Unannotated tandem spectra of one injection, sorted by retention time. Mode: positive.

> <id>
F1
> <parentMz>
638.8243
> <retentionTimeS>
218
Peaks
116.0688 <10%>
120.0667 <12%>
136.0734 <12%>
147.0766 <13%>
156.0992 <11%>
173.0594 <12%>
180.1785 <10%>
183.1440 <11%>
186.1263 <11%>
190.9463 <11%>
203.0563 <11%>
203.1015 <100%>
204.1072 <13%>
215.1324 <10%>
216.1490 <11%>
218.8724 <11%>
226.1128 <11%>
229.1615 <10%>
263.0297 <11%>
280.2038 <12%>
287.1305 <11%>
290.1356 <61%>
348.1432 <13%>
403.2248 <11%>
411.8644 <12%>
419.8580 <16%>
443.3493 <17%>
451.7851 <12%>
501.2766 <13%>
514.9903 <10%>
523.2421 <14%>
563.2462 <19%>
569.3246 <11%>
591.3609 <12%>
614.2983 <10%>
636.4780 <14%>

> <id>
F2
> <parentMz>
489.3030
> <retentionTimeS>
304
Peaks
98.0181 <9%>
121.0972 <8%>
129.1001 <9%>
133.0623 <8%>
141.0670 <6%>
143.1166 <7%>
169.1233 <8%>
195.0919 <7%>
197.0989 <7%>
206.0647 <8%>
217.1559 <7%>
243.1710 <8%>
276.8306 <8%>
288.1290 <7%>
291.1534 <8%>
295.2343 <9%>
335.1672 <6%>
343.6669 <7%>
361.1442 <7%>
379.7751 <7%>
407.9414 <8%>
412.2870 <7%>
413.2645 <37%>
414.2678 <18%>
421.4448 <7%>
431.2955 <7%>
453.2534 <7%>
453.2830 <8%>
468.2163 <8%>
468.2679 <7%>
470.2892 <18%>
471.2884 <19%>
471.3830 <7%>
472.2811 <8%>
474.7856 <6%>
489.2999 <100%>

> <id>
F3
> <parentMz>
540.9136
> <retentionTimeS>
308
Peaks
140.0371 <11%>
153.0047 <19%>
154.0030 <10%>
171.1067 <10%>
175.0818 <10%>
180.9589 <11%>
182.0703 <10%>
200.9506 <19%>
202.9512 <29%>
210.0643 <30%>
256.0938 <11%>
260.9036 <13%>
274.0302 <13%>
282.2411 <12%>
299.1202 <11%>
321.0107 <12%>
337.0366 <11%>
352.9484 <85%>
353.9550 <14%>
353.9950 <12%>
354.9455 <91%>
355.9465 <59%>
358.0758 <10%>
363.0581 <12%>
379.0337 <67%>
380.0398 <28%>
381.0300 <100%>
382.0337 <22%>
434.0119 <11%>
437.2106 <11%>
444.9297 <23%>
446.9199 <12%>
461.9404 <10%>
538.2463 <11%>
538.9193 <35%>
540.9163 <48%>

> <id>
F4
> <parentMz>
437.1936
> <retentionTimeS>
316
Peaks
86.0998 <14%>
136.0831 <9%>
139.0158 <8%>
146.0590 <8%>
149.0604 <11%>
154.9419 <8%>
183.0695 <11%>
184.0741 <10%>
194.1547 <8%>
195.0698 <9%>
209.0459 <12%>
211.1059 <11%>
212.8742 <12%>
213.1208 <9%>
224.0883 <9%>
230.1243 <13%>
234.8860 <12%>
242.1864 <9%>
254.1254 <12%>
255.0579 <11%>
261.0611 <8%>
265.1591 <8%>
273.2177 <9%>
279.0477 <8%>
283.1670 <14%>
303.1236 <24%>
320.9859 <13%>
329.1174 <10%>
330.3989 <9%>
333.2377 <12%>
354.3692 <10%>
359.9402 <11%>
362.2822 <8%>
377.2808 <9%>
389.2664 <13%>
437.1933 <100%>

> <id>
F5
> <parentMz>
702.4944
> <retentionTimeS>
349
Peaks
81.1093 <7%>
136.1040 <6%>
172.0468 <6%>
184.0734 <7%>
233.1650 <6%>
237.1673 <5%>
239.0630 <7%>
255.1281 <6%>
270.9751 <6%>
287.3436 <5%>
288.2903 <100%>
288.3369 <9%>
289.2933 <30%>
290.2966 <11%>
308.8729 <7%>
313.9839 <6%>
322.9299 <6%>
335.1588 <8%>
337.1793 <7%>
337.2632 <7%>
341.2540 <6%>
345.0947 <6%>
366.9777 <6%>
373.2263 <6%>
375.2066 <6%>
387.1908 <6%>
417.2078 <5%>
437.1937 <12%>
439.1876 <6%>
440.9139 <6%>
454.1513 <5%>
462.8598 <8%>
527.0792 <6%>
533.0606 <11%>
542.1262 <6%>
605.2879 <5%>

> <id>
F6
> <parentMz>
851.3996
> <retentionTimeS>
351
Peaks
119.0845 <11%>
120.0866 <8%>
229.1274 <7%>
248.0371 <7%>
279.1607 <9%>
284.8756 <8%>
286.0679 <9%>
289.7747 <7%>
302.8656 <11%>
317.9979 <8%>
387.1555 <11%>
387.1907 <8%>
394.8555 <7%>
415.2120 <7%>
416.2177 <7%>
422.9400 <8%>
437.1933 <100%>
438.1967 <30%>
439.3000 <12%>
439.6750 <8%>
440.1740 <8%>
455.1855 <7%>
475.9214 <8%>
517.3175 <8%>
530.9973 <10%>
540.5814 <7%>
563.8376 <9%>
590.5894 <8%>
648.6332 <7%>
676.8174 <7%>
683.0944 <9%>
755.9381 <7%>
772.8428 <7%>
785.8835 <8%>
831.2561 <7%>
847.4095 <7%>

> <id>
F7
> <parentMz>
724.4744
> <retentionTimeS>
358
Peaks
227.1127 <6%>
279.0476 <8%>
300.7037 <7%>
303.1526 <5%>
303.2460 <6%>
306.1920 <5%>
306.2894 <5%>
307.2646 <6%>
310.2681 <8%>
320.2241 <5%>
323.2476 <6%>
324.2205 <6%>
339.2920 <7%>
350.1347 <7%>
373.0646 <8%>
376.3661 <7%>
387.2100 <5%>
403.1098 <6%>
403.8804 <6%>
405.0757 <6%>
411.2240 <6%>
417.2277 <16%>
423.2054 <6%>
433.8794 <6%>
437.1937 <100%>
438.1963 <28%>
453.1689 <7%>
459.0781 <5%>
461.1589 <7%>
462.8209 <7%>
503.1824 <6%>
526.1937 <7%>
599.1848 <6%>
606.5546 <8%>
614.2847 <5%>
691.3741 <5%>

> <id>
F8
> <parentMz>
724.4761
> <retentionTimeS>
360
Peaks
110.0688 <12%>
119.0866 <11%>
129.0685 <11%>
135.1132 <11%>
184.0742 <21%>
207.0189 <9%>
236.9744 <10%>
263.0787 <9%>
269.2272 <10%>
281.1502 <11%>
287.9739 <10%>
288.2910 <13%>
296.3079 <10%>
306.2964 <11%>
311.2143 <9%>
314.8473 <10%>
324.7935 <13%>
343.1918 <10%>
346.2587 <9%>
375.1717 <9%>
395.1675 <11%>
401.4912 <10%>
409.1750 <13%>
437.0446 <10%>
437.0944 <11%>
437.1932 <100%>
438.1975 <48%>
453.1751 <12%>
466.1069 <9%>
573.1457 <12%>
589.0974 <10%>
604.0656 <9%>
620.1023 <9%>
658.8588 <10%>
659.1190 <14%>
665.0009 <11%>

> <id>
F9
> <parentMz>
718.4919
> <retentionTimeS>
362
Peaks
102.0516 <6%>
119.0867 <5%>
142.9622 <7%>
164.9310 <4%>
184.0735 <13%>
184.1039 <5%>
185.0383 <6%>
212.2050 <5%>
215.0289 <5%>
246.2560 <5%>
252.2847 <5%>
257.2756 <4%>
269.2698 <6%>
282.2745 <6%>
283.2709 <5%>
284.1180 <5%>
284.1683 <5%>
284.9898 <5%>
302.2677 <8%>
304.2852 <100%>
305.1706 <5%>
305.2869 <29%>
306.1124 <6%>
306.2828 <5%>
335.2112 <5%>
337.1927 <6%>
361.8891 <6%>
375.2953 <6%>
378.9276 <7%>
414.8523 <5%>
437.1918 <43%>
438.1971 <8%>
453.1625 <6%>
468.0963 <5%>
472.9817 <4%>
480.9478 <4%>

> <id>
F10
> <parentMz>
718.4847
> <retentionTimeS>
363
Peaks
86.1016 <7%>
144.8890 <6%>
163.1360 <7%>
184.0738 <10%>
209.1321 <7%>
239.2350 <6%>
241.2191 <7%>
241.2808 <7%>
277.2144 <6%>
278.9448 <8%>
282.2913 <7%>
283.2774 <6%>
289.3315 <6%>
302.1118 <6%>
303.1445 <6%>
304.2849 <100%>
305.2016 <6%>
305.2502 <6%>
305.2859 <18%>
306.2921 <7%>
307.1692 <6%>
331.1523 <6%>
332.3166 <5%>
333.3211 <6%>
335.2546 <7%>
337.3032 <6%>
339.2921 <6%>
435.8734 <6%>
437.1950 <24%>
438.1936 <9%>
447.0580 <6%>
457.2147 <6%>
499.0798 <6%>
578.5289 <6%>
589.9709 <6%>
596.0992 <7%>

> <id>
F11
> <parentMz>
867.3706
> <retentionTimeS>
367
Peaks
166.9152 <5%>
170.0812 <4%>
209.1235 <5%>
265.1786 <4%>
303.2254 <5%>
312.6643 <4%>
335.2037 <4%>
356.2090 <7%>
393.3204 <6%>
396.7695 <5%>
415.2003 <5%>
419.0775 <5%>
429.1723 <5%>
437.1906 <13%>
437.2774 <5%>
438.2023 <6%>
444.7705 <4%>
451.3850 <4%>
453.1661 <100%>
454.1735 <37%>
454.2672 <6%>
455.1700 <13%>
455.2151 <5%>
455.3009 <4%>
456.1757 <7%>
457.0023 <4%>
489.1472 <4%>
506.2060 <5%>
555.0924 <5%>
573.1458 <5%>
598.0569 <5%>
605.5414 <6%>
607.5590 <5%>
644.0747 <4%>
660.5233 <5%>
848.3818 <4%>

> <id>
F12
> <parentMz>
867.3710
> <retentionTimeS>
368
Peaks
437.1943 <6%>
453.1679 <100%>
454.1722 <24%>
455.1693 <13%>
456.1667 <5%>

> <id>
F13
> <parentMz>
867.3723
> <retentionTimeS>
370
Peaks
437.1930 <6%>
453.1682 <100%>
454.1728 <36%>
455.1690 <12%>

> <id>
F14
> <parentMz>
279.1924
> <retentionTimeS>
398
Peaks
84.0937 <5%>
93.0294 <8%>
93.0712 <8%>
107.0862 <6%>
111.0826 <10%>
119.0433 <17%>
119.0832 <9%>
121.0271 <16%>
122.0309 <7%>
123.1181 <7%>
125.1001 <6%>
135.0254 <8%>
135.0804 <6%>
136.9354 <8%>
138.0636 <8%>
139.1143 <7%>
143.1476 <3%>
148.0501 <6%>
149.0227 <100%>
149.1017 <9%>
150.0266 <12%>
155.0557 <8%>
167.0360 <5%>
181.0820 <10%>
189.0699 <8%>
196.0650 <6%>
201.0507 <9%>
223.0896 <8%>
245.0937 <4%>
277.2509 <3%>

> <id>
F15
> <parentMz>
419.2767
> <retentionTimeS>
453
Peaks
65.0319 <16%>
86.0980 <17%>
93.0693 <16%>
98.9825 <13%>
105.0696 <14%>
107.0430 <11%>
111.0386 <13%>
118.0888 <14%>
129.0212 <12%>
147.0264 <15%>
147.1155 <11%>
152.0924 <11%>
154.0821 <14%>
159.0866 <13%>
172.0676 <10%>
175.1082 <10%>
180.8975 <12%>
182.9620 <11%>
184.0704 <13%>
185.0788 <17%>
188.0000 <14%>
200.0987 <12%>
264.2699 <10%>
279.1209 <11%>
280.1347 <17%>
285.1072 <14%>
293.1413 <14%>
297.2806 <12%>
305.0386 <14%>
305.2955 <11%>
307.1252 <12%>
313.0864 <14%>
335.2777 <11%>
343.2288 <11%>
373.3146 <15%>
419.2772 <100%>

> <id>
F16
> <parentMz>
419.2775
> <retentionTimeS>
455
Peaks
71.0598 <9%>
98.8777 <17%>
102.0575 <12%>
121.0798 <13%>
125.0023 <13%>
132.0416 <15%>
133.1036 <11%>
135.0809 <10%>
140.0631 <12%>
148.1081 <15%>
161.0986 <11%>
161.1314 <11%>
171.0600 <13%>
184.0796 <19%>
184.1712 <13%>
186.1322 <13%>
189.1656 <9%>
191.1089 <11%>
241.2377 <12%>
244.9537 <9%>
264.2646 <14%>
286.1082 <11%>
287.1784 <10%>
293.1295 <9%>
319.2362 <10%>
351.2144 <13%>
357.2301 <10%>
361.1897 <11%>
375.2604 <9%>
376.4164 <9%>
399.2639 <10%>
400.3132 <10%>
409.6859 <14%>
417.1711 <13%>
417.2888 <12%>
419.2774 <100%>

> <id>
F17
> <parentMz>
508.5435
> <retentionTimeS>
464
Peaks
104.1080 <11%>
104.9738 <8%>
125.0002 <9%>
133.0852 <10%>
138.0683 <9%>
151.0864 <9%>
159.0790 <10%>
181.0258 <9%>
184.0736 <26%>
202.0836 <9%>
208.1186 <9%>
210.2000 <12%>
216.1028 <10%>
232.1007 <9%>
235.1207 <8%>
239.1981 <11%>
240.0998 <8%>
240.2599 <12%>
256.2675 <10%>
257.2722 <14%>
264.2633 <9%>
267.1828 <8%>
286.3066 <9%>
299.2682 <8%>
321.2281 <8%>
322.2444 <19%>
323.1942 <8%>
326.3322 <10%>
327.2342 <8%>
350.2130 <8%>
365.2546 <9%>
438.4836 <8%>
451.3300 <9%>
493.5798 <9%>
494.5607 <9%>
508.5437 <100%>

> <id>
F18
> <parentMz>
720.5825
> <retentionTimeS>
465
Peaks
86.0961 <7%>
97.1012 <4%>
103.0398 <4%>
138.0565 <8%>
140.9584 <4%>
142.9454 <7%>
184.0728 <100%>
185.0763 <10%>
186.0787 <4%>
190.1016 <4%>
204.0919 <5%>
227.2085 <4%>
239.2383 <4%>
255.0895 <5%>
290.0960 <4%>
292.2261 <4%>
307.0587 <4%>
321.2416 <4%>
324.1095 <4%>
339.2831 <4%>
355.2864 <4%>
366.2876 <4%>
376.3239 <5%>
377.2690 <5%>
379.2445 <4%>
381.1592 <4%>
419.3091 <7%>
551.2817 <4%>
575.4940 <5%>
577.5148 <17%>
578.5206 <9%>
579.5377 <5%>
585.4313 <4%>
606.5335 <4%>
673.4596 <4%>
720.5746 <8%>

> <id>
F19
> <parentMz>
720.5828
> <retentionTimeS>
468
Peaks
79.9125 <5%>
83.0870 <5%>
84.9692 <5%>
96.0850 <6%>
104.1020 <5%>
142.9480 <6%>
155.8266 <4%>
184.0735 <100%>
185.0752 <11%>
186.0725 <5%>
187.1479 <5%>
243.1031 <6%>
262.9177 <5%>
265.2574 <5%>
291.2317 <5%>
339.2957 <5%>
350.2652 <9%>
359.2508 <5%>
379.2450 <5%>
391.2841 <5%>
414.2048 <4%>
419.3286 <4%>
421.2284 <5%>
423.2059 <5%>
436.2765 <5%>
471.9448 <5%>
494.5610 <4%>
505.9246 <5%>
545.3200 <5%>
549.4964 <5%>
570.9877 <5%>
577.5226 <15%>
578.5208 <15%>
592.5671 <5%>
604.1247 <5%>
720.5756 <6%>

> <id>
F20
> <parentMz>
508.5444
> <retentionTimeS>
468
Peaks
105.0676 <8%>
126.0513 <7%>
132.1011 <9%>
140.0642 <9%>
152.0679 <8%>
161.9096 <7%>
181.0957 <7%>
181.1490 <7%>
210.1310 <10%>
228.8778 <8%>
237.1364 <7%>
256.2603 <7%>
258.2745 <12%>
265.1755 <9%>
282.3149 <8%>
286.3114 <7%>
306.2550 <7%>
309.1736 <9%>
313.3081 <7%>
325.1665 <7%>
327.2056 <10%>
333.2706 <8%>
338.3082 <7%>
354.3882 <9%>
369.9005 <7%>
373.1073 <7%>
375.2876 <7%>
389.2628 <6%>
432.1551 <7%>
452.3318 <7%>
478.3358 <6%>
489.2838 <9%>
505.3748 <8%>
506.3137 <6%>
506.9848 <6%>
508.5450 <100%>

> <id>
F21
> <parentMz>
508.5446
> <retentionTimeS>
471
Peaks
82.9456 <6%>
83.0869 <9%>
88.0735 <6%>
95.0607 <8%>
104.1051 <11%>
109.0284 <6%>
125.0711 <9%>
125.0978 <7%>
132.1032 <7%>
149.0409 <8%>
167.0462 <7%>
179.1850 <7%>
181.0498 <5%>
184.0727 <6%>
185.0975 <5%>
207.9895 <6%>
237.1059 <5%>
246.9987 <5%>
249.1966 <5%>
255.1340 <5%>
256.2602 <15%>
257.7729 <10%>
265.2723 <7%>
271.1385 <6%>
273.2176 <7%>
277.2111 <7%>
287.3062 <7%>
295.2070 <8%>
297.2392 <8%>
300.2902 <8%>
321.2413 <6%>
367.3126 <9%>
370.3474 <6%>
385.1787 <7%>
492.5480 <8%>
508.5434 <100%>

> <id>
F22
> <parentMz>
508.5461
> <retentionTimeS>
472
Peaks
85.1012 <9%>
118.0543 <8%>
122.0705 <7%>
133.0853 <8%>
137.1380 <10%>
140.0700 <9%>
149.0338 <9%>
149.1018 <9%>
162.0412 <7%>
170.0165 <7%>
184.0850 <7%>
185.1654 <9%>
201.1749 <8%>
205.0475 <7%>
213.0862 <8%>
216.1935 <8%>
229.0132 <13%>
230.2241 <10%>
237.1093 <8%>
256.2678 <12%>
258.3161 <8%>
270.3146 <7%>
283.2743 <8%>
297.2396 <9%>
301.1420 <7%>
312.3132 <7%>
323.1337 <10%>
341.1587 <7%>
341.1917 <7%>
341.3039 <8%>
369.3335 <18%>
370.3542 <8%>
457.1726 <10%>
467.3054 <8%>
496.3397 <9%>
508.5456 <100%>

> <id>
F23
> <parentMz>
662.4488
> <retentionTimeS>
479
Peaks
120.0933 <22%>
133.0818 <25%>
165.0869 <17%>
175.1085 <16%>
177.1094 <36%>
191.1068 <19%>
191.1532 <22%>
201.0482 <22%>
207.1337 <18%>
210.2061 <19%>
215.0670 <16%>
247.2058 <100%>
248.2097 <19%>
254.1449 <19%>
256.2279 <17%>
261.1515 <17%>
273.1361 <19%>
273.2150 <17%>
291.2305 <54%>
321.2410 <27%>
333.2417 <17%>
339.1683 <22%>
347.2616 <19%>
349.2316 <17%>
361.1778 <27%>
361.2714 <19%>
363.2509 <17%>
364.2729 <17%>
377.2583 <22%>
407.8218 <19%>
425.2207 <20%>
491.2869 <16%>
568.2698 <18%>
620.5887 <17%>
659.2861 <19%>
662.4452 <40%>

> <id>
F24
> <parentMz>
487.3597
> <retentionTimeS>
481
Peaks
85.0279 <6%>
99.0478 <7%>
100.0792 <9%>
112.0800 <8%>
116.0713 <10%>
118.0845 <7%>
125.1312 <7%>
131.1227 <6%>
132.1056 <6%>
133.1037 <6%>
136.1202 <7%>
142.0723 <6%>
170.0113 <8%>
179.1879 <6%>
183.0427 <6%>
183.1234 <7%>
184.0733 <14%>
220.0658 <6%>
236.1277 <6%>
245.0813 <8%>
247.1257 <7%>
258.1307 <6%>
263.1949 <7%>
278.1255 <7%>
282.1379 <6%>
288.1191 <6%>
294.3166 <6%>
300.0977 <6%>
343.2362 <7%>
376.3241 <6%>
399.2602 <6%>
405.3723 <7%>
431.1762 <7%>
441.3036 <7%>
485.6848 <6%>
487.3615 <100%>

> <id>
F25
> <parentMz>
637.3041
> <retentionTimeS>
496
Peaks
109.0971 <6%>
121.1083 <9%>
147.1147 <8%>
148.1203 <6%>
184.0782 <10%>
189.0782 <7%>
222.1111 <9%>
230.9726 <6%>
240.0462 <6%>
255.2835 <7%>
264.2635 <9%>
271.0831 <7%>
295.1151 <7%>
322.2409 <6%>
326.3970 <7%>
337.0233 <23%>
338.0278 <9%>
384.2706 <6%>
393.0853 <30%>
397.1261 <8%>
411.1035 <7%>
469.1152 <13%>
525.1827 <48%>
526.1855 <8%>
532.2578 <6%>
581.1161 <12%>
581.2440 <100%>
581.3425 <10%>
581.5331 <8%>
582.2473 <35%>
583.2368 <19%>
584.2460 <7%>
603.5375 <8%>
620.4988 <6%>
634.4561 <12%>
637.3044 <51%>

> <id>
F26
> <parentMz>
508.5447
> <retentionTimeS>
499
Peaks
96.0791 <3%>
97.0989 <4%>
98.9805 <3%>
121.0645 <3%>
135.0024 <3%>
140.0632 <3%>
143.0938 <3%>
157.1046 <4%>
167.0772 <3%>
184.0715 <4%>
184.1713 <3%>
209.1093 <3%>
210.1684 <3%>
228.0576 <3%>
240.0753 <3%>
249.1059 <3%>
249.2157 <3%>
253.1000 <3%>
256.2649 <10%>
257.2979 <3%>
266.2124 <3%>
270.3113 <3%>
284.2621 <3%>
312.3299 <3%>
321.0075 <3%>
322.2446 <3%>
329.2386 <3%>
340.3565 <3%>
355.2007 <3%>
369.3326 <3%>
451.3389 <8%>
452.3393 <3%>
455.1390 <3%>
461.1979 <4%>
506.5507 <3%>
508.5432 <100%>

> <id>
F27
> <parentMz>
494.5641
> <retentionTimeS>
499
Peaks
76.8958 <9%>
89.0586 <8%>
101.0660 <7%>
120.9661 <5%>
121.0995 <7%>
133.0830 <6%>
180.0938 <6%>
184.0715 <11%>
195.1196 <6%>
213.1123 <7%>
235.2062 <7%>
251.1966 <5%>
253.2012 <6%>
261.2219 <6%>
267.1732 <6%>
268.2986 <6%>
269.2959 <7%>
273.2015 <6%>
283.1739 <6%>
304.1921 <6%>
312.2605 <5%>
322.3445 <6%>
323.3472 <6%>
325.3242 <6%>
339.2119 <7%>
340.3551 <5%>
354.1002 <5%>
377.3081 <6%>
391.4268 <6%>
414.3095 <5%>
417.2607 <5%>
439.3377 <6%>
478.4010 <6%>
491.2512 <8%>
492.5164 <6%>
494.5656 <100%>

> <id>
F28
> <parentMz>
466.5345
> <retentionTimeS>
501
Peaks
86.0980 <14%>
110.1105 <14%>
119.0867 <14%>
121.0995 <10%>
131.0499 <12%>
140.0678 <12%>
154.9340 <10%>
159.0264 <17%>
163.1107 <9%>
181.0553 <11%>
184.0741 <20%>
186.1322 <12%>
192.0279 <13%>
193.0622 <13%>
198.1273 <9%>
203.1475 <9%>
209.1523 <9%>
211.1695 <11%>
214.0621 <9%>
220.1483 <9%>
233.1136 <11%>
233.1740 <9%>
235.1573 <12%>
248.9552 <13%>
251.1215 <12%>
254.2491 <11%>
275.2390 <10%>
299.1136 <10%>
332.3095 <12%>
359.0283 <12%>
375.2412 <12%>
378.2120 <9%>
436.2929 <9%>
451.2795 <9%>
464.3253 <9%>
466.5332 <100%>

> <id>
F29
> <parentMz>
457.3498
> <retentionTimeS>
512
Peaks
85.0591 <14%>
98.0974 <15%>
105.0392 <12%>
107.0866 <16%>
114.0911 <17%>
122.1058 <14%>
132.0983 <13%>
134.0618 <12%>
140.0699 <13%>
147.1158 <12%>
156.1594 <12%>
174.1474 <34%>
180.0806 <12%>
183.1048 <14%>
205.1985 <15%>
226.2722 <12%>
251.2252 <12%>
258.0001 <12%>
258.2716 <12%>
264.2831 <14%>
283.3181 <13%>
301.1354 <13%>
311.2500 <12%>
315.1654 <13%>
318.1934 <12%>
325.3099 <46%>
326.6992 <13%>
340.2271 <12%>
342.3423 <12%>
381.2455 <15%>
382.3452 <13%>
392.3375 <17%>
438.3343 <22%>
439.3442 <12%>
454.4961 <23%>
457.3481 <100%>

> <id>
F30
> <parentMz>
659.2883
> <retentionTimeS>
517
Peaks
107.0494 <12%>
149.0587 <10%>
165.1075 <7%>
201.0946 <8%>
219.1736 <17%>
237.1114 <9%>
260.1781 <8%>
263.1342 <8%>
267.1225 <100%>
268.1270 <25%>
269.1463 <9%>
321.2340 <9%>
323.1865 <90%>
324.1896 <27%>
331.1350 <11%>
365.1378 <10%>
365.2643 <10%>
379.2501 <10%>
415.1767 <38%>
416.1774 <15%>
433.1877 <19%>
434.1789 <15%>
436.2067 <9%>
449.1480 <7%>
471.2415 <19%>
472.2417 <8%>
489.2484 <12%>
527.2980 <38%>
528.2977 <12%>
582.2473 <11%>
583.2445 <8%>
584.3707 <9%>
639.3167 <13%>
639.4218 <9%>
640.3203 <9%>
659.2849 <65%>

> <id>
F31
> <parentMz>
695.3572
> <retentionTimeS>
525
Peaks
139.0722 <8%>
149.0702 <7%>
184.0737 <52%>
186.0753 <9%>
195.1338 <7%>
225.1610 <8%>
227.1399 <8%>
239.0446 <8%>
296.1952 <9%>
310.3700 <9%>
332.3096 <8%>
333.2887 <9%>
357.2717 <8%>
372.3014 <11%>
377.2309 <9%>
393.0837 <33%>
394.0993 <11%>
397.3956 <8%>
411.1076 <8%>
425.1300 <8%>
501.9041 <10%>
525.1841 <31%>
526.1760 <10%>
551.4988 <10%>
581.2397 <100%>
582.2426 <45%>
583.2443 <20%>
605.5424 <8%>
637.3024 <100%>
638.3089 <57%>
659.2849 <71%>
659.3727 <8%>
660.2787 <21%>
661.2825 <8%>
662.2874 <8%>
692.5522 <9%>

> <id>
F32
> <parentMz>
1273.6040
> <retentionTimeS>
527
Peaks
581.2471 <7%>
582.2429 <4%>
637.3054 <100%>
637.4272 <5%>
638.3082 <52%>
639.3114 <11%>
640.3179 <3%>
654.3355 <4%>
659.2844 <4%>
1273.6010 <3%>

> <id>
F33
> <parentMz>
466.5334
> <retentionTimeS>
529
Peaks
95.0889 <6%>
98.9845 <3%>
101.0860 <4%>
109.1013 <3%>
121.0688 <5%>
124.0862 <4%>
132.1103 <4%>
140.0675 <5%>
165.1277 <4%>
170.9900 <4%>
173.8219 <4%>
174.0998 <4%>
184.0733 <5%>
185.0871 <4%>
202.0189 <4%>
214.2485 <3%>
218.9556 <3%>
221.1199 <3%>
240.8615 <3%>
241.0867 <4%>
242.1744 <3%>
242.2784 <5%>
243.2862 <4%>
257.1291 <4%>
273.9743 <3%>
306.2517 <5%>
335.1532 <4%>
383.0756 <4%>
418.3011 <3%>
421.1395 <4%>
425.2820 <4%>
433.8305 <3%>
447.3403 <4%>
451.2673 <3%>
464.3705 <4%>
466.5346 <100%>

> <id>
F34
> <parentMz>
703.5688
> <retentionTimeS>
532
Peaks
66.9568 <4%>
107.0862 <3%>
109.1012 <3%>
122.9792 <4%>
139.1542 <4%>
166.9024 <3%>
179.1319 <4%>
184.0727 <100%>
184.2090 <4%>
186.0788 <5%>
204.0892 <4%>
214.0592 <4%>
227.1278 <3%>
252.9512 <4%>
289.1778 <4%>
291.2315 <4%>
301.1108 <4%>
313.2726 <4%>
323.8629 <4%>
337.2695 <7%>
339.2913 <18%>
340.2931 <5%>
364.1614 <3%>
364.2589 <10%>
365.1255 <4%>
373.3068 <3%>
375.2820 <4%>
418.3413 <4%>
438.3876 <3%>
561.5239 <8%>
562.5187 <5%>
563.5079 <3%>
605.5404 <4%>
606.5443 <14%>
659.2878 <5%>
660.2808 <5%>

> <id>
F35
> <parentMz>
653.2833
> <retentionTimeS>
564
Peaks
99.0244 <20%>
111.1185 <10%>
134.1057 <10%>
136.0834 <10%>
147.1219 <14%>
148.1206 <11%>
175.0560 <10%>
184.0695 <12%>
242.2056 <11%>
253.2808 <10%>
264.2705 <11%>
267.2160 <11%>
270.9823 <12%>
273.0327 <20%>
286.3208 <23%>
311.0860 <12%>
329.1015 <34%>
330.0973 <15%>
353.0001 <33%>
354.9977 <10%>
385.1548 <16%>
409.0652 <66%>
465.1272 <25%>
467.4090 <10%>
485.0921 <19%>
537.5814 <13%>
541.1577 <100%>
542.1605 <13%>
543.1574 <25%>
568.2941 <11%>
597.2202 <93%>
597.5141 <12%>
598.2249 <38%>
599.2244 <35%>
650.5803 <10%>
653.2798 <98%>

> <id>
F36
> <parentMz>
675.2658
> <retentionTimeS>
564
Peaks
98.9827 <12%>
112.0866 <10%>
121.0626 <25%>
138.0943 <10%>
161.1318 <10%>
165.1140 <11%>
166.9234 <11%>
167.1084 <10%>
186.0811 <10%>
190.0995 <10%>
199.9254 <10%>
208.0102 <10%>
240.2329 <11%>
279.2744 <12%>
282.2921 <11%>
304.2621 <11%>
311.3204 <11%>
313.1645 <10%>
321.2362 <15%>
336.3228 <10%>
337.2385 <11%>
347.2975 <14%>
363.2070 <10%>
373.1811 <15%>
384.2442 <10%>
400.2427 <10%>
404.3173 <11%>
407.1446 <28%>
425.3195 <10%>
519.3779 <11%>
599.2186 <13%>
635.4337 <11%>
637.2914 <14%>
639.2878 <11%>
655.2768 <13%>
675.2657 <100%>

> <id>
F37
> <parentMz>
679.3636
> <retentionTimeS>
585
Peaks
99.0893 <6%>
101.0700 <6%>
121.1039 <6%>
177.1105 <6%>
183.1423 <6%>
213.1605 <10%>
215.1442 <14%>
223.0499 <39%>
241.0633 <9%>
241.1932 <14%>
242.2102 <6%>
249.1028 <10%>
261.1095 <6%>
271.2067 <27%>
279.1141 <28%>
282.2816 <16%>
283.1158 <8%>
295.1767 <6%>
335.1768 <69%>
335.2440 <6%>
336.1842 <13%>
397.0661 <10%>
433.1650 <7%>
453.1223 <37%>
454.1262 <8%>
509.1856 <100%>
510.1855 <24%>
565.2465 <79%>
566.2522 <20%>
571.4914 <7%>
621.3082 <81%>
622.3104 <30%>
623.3273 <12%>
643.2987 <36%>
675.6651 <6%>
677.6307 <7%>

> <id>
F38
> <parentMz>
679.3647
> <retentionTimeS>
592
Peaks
159.0797 <5%>
184.0756 <3%>
193.0426 <6%>
213.1677 <5%>
215.1425 <7%>
223.0542 <13%>
241.1935 <6%>
243.1716 <5%>
244.1850 <3%>
271.2051 <23%>
272.2089 <4%>
279.1144 <35%>
280.1185 <4%>
297.1255 <6%>
335.1768 <30%>
336.1788 <7%>
377.0875 <3%>
453.1230 <21%>
454.1239 <4%>
509.1845 <100%>
509.2643 <4%>
510.1901 <23%>
511.1934 <4%>
565.2491 <56%>
565.3132 <4%>
566.2508 <13%>
621.3110 <69%>
622.3120 <26%>
623.3181 <6%>
643.2925 <35%>

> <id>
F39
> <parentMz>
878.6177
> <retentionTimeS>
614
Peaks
104.1040 <16%>
124.0883 <12%>
130.1004 <13%>
133.0876 <14%>
145.1045 <12%>
150.1424 <13%>
184.0717 <99%>
184.1011 <15%>
185.0806 <17%>
241.2192 <14%>
264.2672 <47%>
272.1150 <14%>
282.2801 <20%>
283.9935 <14%>
305.9786 <14%>
360.3516 <12%>
381.3148 <14%>
461.3685 <13%>
482.5244 <15%>
506.4833 <27%>
507.4995 <16%>
517.9100 <15%>
518.4921 <84%>
519.4933 <32%>
521.5262 <13%>
533.2488 <12%>
536.5023 <100%>
537.5071 <38%>
538.5003 <13%>
577.5234 <19%>
590.3721 <14%>
698.5462 <26%>
698.6037 <13%>
699.5538 <27%>
860.6069 <31%>
861.6168 <15%>

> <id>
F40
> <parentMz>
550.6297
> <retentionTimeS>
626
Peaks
88.0718 <11%>
95.0920 <10%>
101.0661 <9%>
107.0822 <9%>
133.0866 <9%>
141.0957 <11%>
143.0765 <11%>
147.1134 <9%>
157.0973 <9%>
162.0970 <11%>
172.1018 <11%>
226.1825 <9%>
244.2639 <10%>
249.1344 <10%>
256.2631 <12%>
268.2961 <21%>
270.1515 <9%>
270.3150 <12%>
283.3219 <14%>
296.3358 <12%>
298.2792 <8%>
354.3026 <16%>
368.3694 <11%>
433.3175 <21%>
463.4722 <9%>
464.4979 <9%>
471.4229 <9%>
489.4250 <9%>
492.1950 <9%>
492.5407 <12%>
493.5558 <15%>
494.5528 <9%>
508.5429 <15%>
532.5427 <11%>
548.6167 <9%>
550.6248 <100%>

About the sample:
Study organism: Pseudomonas aeruginosa group
MS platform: maXis
Material: sputum culture in artificial CF medium
Health: cystic fibrosis
Setting: pH 5
Data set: WinCF pH Experiments
